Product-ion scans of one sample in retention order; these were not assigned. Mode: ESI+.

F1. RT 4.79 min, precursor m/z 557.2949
115.051	5
144.079	6
154.992	7
187.139	6
195.094	6
387.195	8
435.199	6
495.239	6
499.307	6
501.460	7
541.382	7
555.243	13
555.286	7
557.287	100

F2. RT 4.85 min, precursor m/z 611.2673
117.071	20
161.135	22
171.120	15
195.146	15
230.155	17
241.178	37
431.207	17
491.219	23
549.239	21
551.247	19
554.253	18
598.301	15
609.271	25
611.271	100

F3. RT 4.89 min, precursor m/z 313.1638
102.094	9
105.068	7
109.065	7
151.115	16
165.096	10
179.127	8
199.039	7
209.115	16
237.113	7
269.106	7
271.288	9
281.256	7
311.177	14
313.161	100

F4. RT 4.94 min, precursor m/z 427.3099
89.060	3
133.086	2
171.139	100
172.144	11
409.280	15
410.285	4

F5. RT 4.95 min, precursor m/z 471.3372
89.061	4
133.087	4
147.120	2
171.139	100
172.141	12
177.114	2
453.305	17
454.311	5
469.206	7
471.336	5

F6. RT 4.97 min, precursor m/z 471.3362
89.060	2
133.086	3
171.139	100
172.142	13
453.306	17
454.310	4
471.334	5

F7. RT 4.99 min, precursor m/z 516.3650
89.060	3
133.086	5
171.139	100
172.143	10
177.113	2
497.333	18
498.337	5
514.359	22

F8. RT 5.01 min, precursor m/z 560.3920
89.061	3
133.086	5
171.139	100
172.143	11
541.360	21
542.363	6
558.386	39
560.392	3

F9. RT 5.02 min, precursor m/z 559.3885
89.061	4
133.087	6
171.139	100
172.142	11
177.112	4
541.359	24
542.360	5
559.388	17

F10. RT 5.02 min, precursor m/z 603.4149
89.061	6
133.087	6
171.139	100
172.142	10
177.113	2
585.383	13
586.385	5
603.413	15

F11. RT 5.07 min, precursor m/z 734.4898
89.061	6
133.087	6
171.139	90
172.143	10
177.114	5
343.126	2
595.329	2
717.465	12
718.468	3
734.489	100

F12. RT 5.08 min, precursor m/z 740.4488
171.139	3
172.144	2
343.136	2
595.330	3
596.338	2
737.487	2
740.451	100

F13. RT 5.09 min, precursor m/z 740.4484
133.084	1
171.138	2
172.143	2
227.002	1
595.324	2
736.487	2
740.449	100

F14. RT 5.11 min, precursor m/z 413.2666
89.058	2
128.115	1
171.139	17
172.138	2
177.114	2
333.193	1
351.184	4
371.183	1
373.143	1
401.761	1
410.978	1
411.202	2
411.234	2
413.267	100

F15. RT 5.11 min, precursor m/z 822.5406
89.061	10
133.085	8
171.139	100
172.142	4
173.147	3
177.114	5
223.156	3
245.137	3
431.236	3
621.425	6
761.423	3
806.544	4
820.484	4
822.541	56

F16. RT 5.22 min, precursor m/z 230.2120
85.101	4
110.067	7
122.068	7
175.072	3
184.208	7
202.221	40
203.223	6
212.193	17
213.202	4
230.214	100

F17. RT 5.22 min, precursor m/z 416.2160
107.084	3
119.086	100
120.093	8
133.102	3
135.079	12
147.066	3
221.154	3
281.140	5
281.190	3
391.148	4
416.215	4

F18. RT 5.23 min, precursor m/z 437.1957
163.065	10
163.111	9
165.142	7
249.116	8
324.302	7
357.145	8
367.059	8
373.134	7
379.211	8
405.661	7
407.123	8
412.121	13
423.253	8
437.191	100

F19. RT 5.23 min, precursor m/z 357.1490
97.068	7
143.087	8
148.119	8
155.036	8
181.101	6
201.163	8
206.927	14
283.139	8
307.139	8
314.191	8
317.220	6
332.193	14
333.212	13
357.147	100

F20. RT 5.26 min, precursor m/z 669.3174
131.081	6
210.111	6
306.198	6
335.162	8
343.131	9
351.080	6
357.146	100
358.153	32
359.397	6
371.236	7
411.195	8
489.338	16
667.268	7
667.315	5

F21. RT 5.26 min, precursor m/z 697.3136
89.061	15
141.070	11
177.118	19
255.176	10
257.184	12
295.221	9
315.192	12
438.250	11
552.546	12
577.258	12
637.285	21
638.277	13
695.417	14
697.307	100

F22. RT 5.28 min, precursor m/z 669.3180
105.067	4
180.110	6
188.103	4
281.157	4
343.129	8
357.146	100
358.148	13
359.145	9
375.163	6
572.350	8
587.427	8
589.369	11
666.380	6
667.392	5

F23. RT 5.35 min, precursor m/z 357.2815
83.084	10
135.118	18
147.121	8
161.131	9
181.122	14
195.141	14
201.157	11
215.179	9
217.194	14
263.204	9
314.198	12
324.756	9
355.281	10
357.280	100

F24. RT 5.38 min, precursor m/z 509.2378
124.085	8
143.111	12
146.093	9
186.158	8
195.016	21
329.179	9
334.277	8
338.068	8
389.191	15
448.253	10
449.207	10
449.239	9
451.214	8
509.240	100

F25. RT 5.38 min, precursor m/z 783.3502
80.951	14
131.086	13
133.086	15
189.134	12
281.190	16
357.149	16
486.223	16
637.343	12
661.006	15
664.298	17
721.272	12
723.327	12
780.418	12
783.339	100

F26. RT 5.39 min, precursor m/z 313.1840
91.056	18
143.977	12
171.013	21
184.095	12
186.030	18
193.114	13
195.057	13
202.104	11
210.117	15
223.019	12
236.131	12
240.115	16
295.171	18
313.186	100

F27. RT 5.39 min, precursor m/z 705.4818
171.125	10
177.123	11
199.148	13
236.137	10
243.218	11
285.191	12
301.212	16
304.234	11
357.282	100
358.280	25
371.164	10
405.163	12
480.241	10
703.391	10

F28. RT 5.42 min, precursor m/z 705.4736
89.057	13
149.061	17
173.136	13
213.168	13
337.250	31
355.266	100
356.264	37
357.283	92
358.281	50
373.274	62
374.286	18
375.291	19
423.178	18
702.452	17

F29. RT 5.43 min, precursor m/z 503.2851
125.953	3
171.141	4
202.150	3
207.148	3
213.176	4
244.130	3
247.171	6
380.209	3
417.133	4
440.155	10
457.273	5
465.173	3
501.306	3
503.284	100

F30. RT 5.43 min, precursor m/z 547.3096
95.085	3
117.073	3
121.064	3
175.151	3
188.076	4
199.130	3
244.177	3
269.214	6
351.225	7
367.215	3
501.215	4
545.328	4
545.793	3
547.309	100

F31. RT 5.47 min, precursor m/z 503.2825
81.068	3
137.068	3
183.118	5
201.164	5
241.069	3
255.154	3
265.189	3
309.021	3
367.212	3
369.259	4
393.097	4
427.227	4
435.145	5
503.285	100

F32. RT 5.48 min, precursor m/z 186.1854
186.155	4
186.186	100
186.223	5

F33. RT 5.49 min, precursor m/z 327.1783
85.102	7
105.074	8
108.058	7
133.064	8
149.134	6
155.109	6
159.012	10
199.038	6
207.171	6
209.130	8
293.245	6
309.191	6
325.163	6
327.179	100

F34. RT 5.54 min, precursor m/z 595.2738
104.037	8
165.094	16
174.052	8
219.119	8
221.139	10
255.170	8
263.160	8
268.929	12
285.002	8
341.990	10
368.815	10
475.239	9
535.241	12
595.277	100

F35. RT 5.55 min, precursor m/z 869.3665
147.116	10
155.093	14
171.158	11
368.122	12
425.241	10
501.764	10
676.296	10
689.820	12
727.397	11
742.378	10
749.917	10
751.356	11
809.347	17
869.378	100

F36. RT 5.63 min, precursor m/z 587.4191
89.061	6
133.087	6
177.113	2
199.170	100
200.173	14
569.389	19
570.394	6
584.276	3
587.420	19

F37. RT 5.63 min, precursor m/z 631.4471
89.061	6
133.088	7
177.113	5
199.170	100
200.174	16
613.415	13
614.416	5
631.444	17

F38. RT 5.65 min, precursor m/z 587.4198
89.060	3
133.087	6
177.113	3
199.170	100
200.173	13
569.391	22
570.395	6
587.421	17

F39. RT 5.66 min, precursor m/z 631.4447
89.060	4
133.087	6
199.170	100
200.173	12
613.415	11
614.423	4
631.448	15

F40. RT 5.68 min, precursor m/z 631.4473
89.061	6
133.086	7
177.112	2
199.170	100
200.173	14
613.418	10
614.421	6
631.448	16

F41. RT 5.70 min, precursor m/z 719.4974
89.058	4
133.086	6
199.171	100
200.174	10
371.163	2
551.302	2
701.476	11
702.472	4
719.497	22

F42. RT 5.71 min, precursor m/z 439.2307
95.085	7
121.100	4
133.087	6
177.161	5
199.169	100
200.176	6
319.188	18
377.234	6
379.211	29
380.216	6
402.240	5
423.333	6
437.251	19
439.234	81

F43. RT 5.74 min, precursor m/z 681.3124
89.060	51
133.085	53
151.114	15
300.211	14
381.205	17
441.223	27
443.284	17
501.244	28
507.280	14
561.265	20
621.286	30
677.402	13
679.425	100
681.318	68

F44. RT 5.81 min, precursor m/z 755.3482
119.087	11
121.102	12
133.097	13
171.117	16
253.196	11
455.244	19
515.274	12
573.303	11
635.299	12
693.349	16
695.320	21
753.364	87
753.483	12
755.346	100

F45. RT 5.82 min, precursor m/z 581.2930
124.085	12
133.086	24
177.113	16
201.154	11
210.111	11
281.249	19
401.235	16
456.418	16
516.280	14
521.271	25
522.281	18
578.393	18
579.273	11
581.298	100

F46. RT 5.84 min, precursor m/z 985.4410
424.254	20
505.269	13
565.277	19
566.279	16
644.001	20
685.323	21
762.098	12
805.355	11
925.393	12
925.419	17
936.499	14
983.359	14
983.443	67
985.433	100

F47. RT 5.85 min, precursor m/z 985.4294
129.069	11
131.089	10
157.100	13
161.101	10
295.891	9
364.234	14
371.161	11
485.297	15
805.799	10
923.422	11
925.417	32
982.454	14
983.435	39
985.430	100

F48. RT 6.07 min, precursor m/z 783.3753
89.062	13
121.105	11
161.135	16
481.285	11
603.316	37
663.374	12
721.374	39
723.361	15
724.372	18
779.503	13
780.401	19
781.334	12
781.400	87
783.377	100

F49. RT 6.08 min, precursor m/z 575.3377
85.103	6
89.061	10
133.088	6
135.115	6
149.022	14
177.112	5
187.146	5
193.049	12
199.091	5
221.140	13
259.212	4
572.340	7
573.335	7
575.339	100

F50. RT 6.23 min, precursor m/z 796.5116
89.060	3
133.087	3
177.113	2
227.200	3
228.206	2
291.232	2
595.331	3
792.556	2
793.475	15
793.978	12
794.481	8
794.982	3
796.512	100

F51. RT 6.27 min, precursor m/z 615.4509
89.060	6
133.087	6
177.112	3
227.201	100
228.204	16
597.421	15
598.425	5
615.452	16

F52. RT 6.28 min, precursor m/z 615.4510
89.060	5
133.087	6
177.113	3
227.202	100
228.205	15
597.422	18
598.424	6
615.451	18

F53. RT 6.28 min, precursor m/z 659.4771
89.061	5
133.086	7
177.112	3
227.202	100
228.204	16
641.448	9
642.450	3
659.477	16

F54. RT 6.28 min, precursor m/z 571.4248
89.060	4
133.086	4
177.113	2
227.201	100
228.205	15
553.395	14
554.398	5
571.423	9

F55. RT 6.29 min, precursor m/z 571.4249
89.060	4
133.086	4
177.112	2
227.202	100
228.205	17
553.396	14
554.397	4
571.425	8

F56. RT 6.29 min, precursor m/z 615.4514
89.060	5
133.086	5
177.112	2
227.202	100
228.204	16
597.421	12
598.424	4
615.451	12

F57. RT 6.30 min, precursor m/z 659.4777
89.060	7
133.087	7
177.113	3
227.201	100
228.205	15
641.448	10
642.449	3
659.475	15

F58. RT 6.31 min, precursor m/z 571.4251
89.060	4
133.086	5
227.202	100
228.205	16
553.395	14
554.399	4
571.424	9

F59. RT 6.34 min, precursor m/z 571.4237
89.060	4
133.086	4
227.201	100
228.205	15
553.394	15
554.398	4
571.426	9

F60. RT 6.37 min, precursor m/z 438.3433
227.202	100
228.205	15
421.317	14
422.319	3
438.340	3

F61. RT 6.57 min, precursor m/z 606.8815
85.102	24
89.057	58
121.064	23
133.087	45
165.094	26
190.120	22
199.128	27
247.209	25
325.268	45
407.208	32
604.349	72
604.411	59
604.900	51
606.882	100

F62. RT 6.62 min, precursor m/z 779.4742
89.061	5
133.087	3
185.131	2
227.200	11
228.205	12
339.263	3
467.263	3
717.405	3
775.513	13
776.513	11
776.938	4
777.409	3
777.487	11
779.477	100

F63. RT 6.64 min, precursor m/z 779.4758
89.063	3
102.070	3
133.085	7
177.114	6
227.201	7
283.264	3
723.387	4
765.533	3
775.524	5
776.486	5
776.556	3
777.436	3
777.495	3
779.479	100

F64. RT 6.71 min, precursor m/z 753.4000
147.119	7
177.114	15
199.134	7
453.294	9
513.316	14
573.341	8
633.358	11
693.381	19
694.393	7
749.461	21
750.469	26
751.427	33
751.468	22
753.402	100

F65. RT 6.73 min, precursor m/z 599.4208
89.061	5
133.086	3
227.202	100
228.206	16
229.205	4
255.234	4
553.391	2
599.424	17

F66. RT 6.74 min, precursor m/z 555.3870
89.059	3
133.086	5
177.115	4
227.202	100
228.204	17
231.214	6
255.233	9
257.227	4
259.241	2
359.286	2
493.280	3
509.365	5
553.299	19
555.393	14

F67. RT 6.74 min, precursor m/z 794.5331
87.045	24
89.061	43
155.095	18
177.110	15
188.155	18
205.108	30
247.207	49
291.225	14
323.261	15
673.391	18
690.148	16
791.488	21
791.567	15
794.522	100

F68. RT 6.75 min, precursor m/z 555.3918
133.087	5
227.202	100
228.205	21
229.204	4
255.234	9
257.228	3
493.277	3
537.364	2
553.309	8
555.396	13

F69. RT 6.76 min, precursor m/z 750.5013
89.062	19
147.116	24
187.144	22
241.197	23
247.204	25
291.234	29
311.269	23
393.279	23
453.302	18
513.320	40
573.342	38
693.382	76
748.448	22
750.497	100

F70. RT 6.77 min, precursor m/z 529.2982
89.059	8
133.084	6
255.232	44
256.239	9
303.113	4
349.271	4
457.284	17
458.278	9
509.405	5
522.334	5
526.322	5
526.352	6
527.311	6
529.298	100

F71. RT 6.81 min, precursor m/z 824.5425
255.233	3
256.237	2
257.238	1
595.333	2
820.593	2
821.585	1
824.542	100

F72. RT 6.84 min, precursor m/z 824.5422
255.231	3
256.238	3
595.324	2
820.592	2
824.542	100

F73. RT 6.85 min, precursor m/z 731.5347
89.060	4
133.086	7
177.114	4
255.233	100
256.237	19
713.507	11
714.510	4
731.535	26

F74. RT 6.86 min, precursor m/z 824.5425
133.088	2
255.232	3
256.237	3
257.237	2
595.332	2
820.592	2
824.542	100

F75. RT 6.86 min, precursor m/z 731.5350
89.060	5
133.087	6
177.113	3
255.233	100
256.237	16
257.238	3
713.503	10
714.506	4
731.536	32

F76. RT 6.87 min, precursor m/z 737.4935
735.487	100
737.492	10

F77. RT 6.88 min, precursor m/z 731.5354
89.060	6
133.087	6
177.114	3
255.233	100
256.236	17
713.505	6
731.534	17

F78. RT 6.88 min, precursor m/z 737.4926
735.487	100
737.495	10

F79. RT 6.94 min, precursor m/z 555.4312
133.087	3
255.233	100
256.237	17
257.240	2
537.402	14
538.403	5
555.431	6

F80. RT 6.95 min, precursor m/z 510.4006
89.061	2
133.086	3
227.202	2
255.233	100
256.235	18
493.374	13
494.374	3
510.400	10

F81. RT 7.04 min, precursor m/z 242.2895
85.103	3
95.088	1
99.113	1
169.079	1
179.105	1
190.872	1
242.286	100

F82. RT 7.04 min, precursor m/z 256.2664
83.086	10
88.076	12
95.086	6
109.104	14
115.082	8
181.076	6
214.249	6
256.266	100

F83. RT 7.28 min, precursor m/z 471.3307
75.043	8
83.085	5
161.133	8
165.094	6
193.195	6
203.063	10
215.029	8
276.137	4
307.261	6
416.325	5
432.443	6
454.329	5
469.280	5
471.330	100

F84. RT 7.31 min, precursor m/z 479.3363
89.058	18
101.061	6
119.088	9
155.056	6
218.973	6
268.177	8
269.252	8
283.268	11
360.247	6
469.254	7
476.429	6
477.325	8
477.464	6
479.340	100

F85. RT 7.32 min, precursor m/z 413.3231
81.070	6
83.030	6
97.965	6
119.084	5
133.066	7
139.114	8
253.206	4
321.817	5
371.238	6
395.394	6
411.475	8
413.329	100

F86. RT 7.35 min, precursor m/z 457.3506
80.056	5
89.062	16
93.072	4
98.102	3
121.100	4
133.086	8
155.100	4
159.102	3
173.021	4
177.115	7
283.266	40
364.142	4
455.346	6
457.348	100

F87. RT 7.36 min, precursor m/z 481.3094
89.059	19
102.069	3
117.092	2
133.087	18
136.092	2
155.100	3
177.111	10
221.135	2
239.235	4
283.264	53
284.268	17
298.165	3
479.327	10
481.308	100

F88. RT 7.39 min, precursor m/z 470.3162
89.064	10
92.051	6
133.084	10
203.803	6
209.080	5
210.117	10
239.244	6
283.264	100
284.268	22
285.270	8
289.244	5
316.248	5
323.087	5
470.317	30

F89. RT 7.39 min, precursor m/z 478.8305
83.086	6
89.057	4
98.986	12
99.082	4
133.088	19
137.133	4
207.214	6
221.101	4
239.238	7
255.230	12
265.028	5
283.266	100
284.264	10
325.287	5

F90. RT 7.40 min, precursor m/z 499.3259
89.060	5
144.078	3
171.139	2
199.168	3
232.136	2
283.267	26
284.263	6
307.222	3
309.015	2
309.176	2
373.218	2
440.757	3
496.819	3
499.323	100

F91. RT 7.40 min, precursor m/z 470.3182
83.086	5
89.061	12
95.090	5
133.093	10
135.107	6
145.054	5
166.095	5
239.238	17
254.153	5
283.218	6
283.263	100
284.268	25
468.351	5
470.315	10

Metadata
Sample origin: Homo sapiens
Mass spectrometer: maXis impact HD
Run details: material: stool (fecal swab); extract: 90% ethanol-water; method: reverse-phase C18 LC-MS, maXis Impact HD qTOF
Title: American Gut Phase 1 - Metabolomics
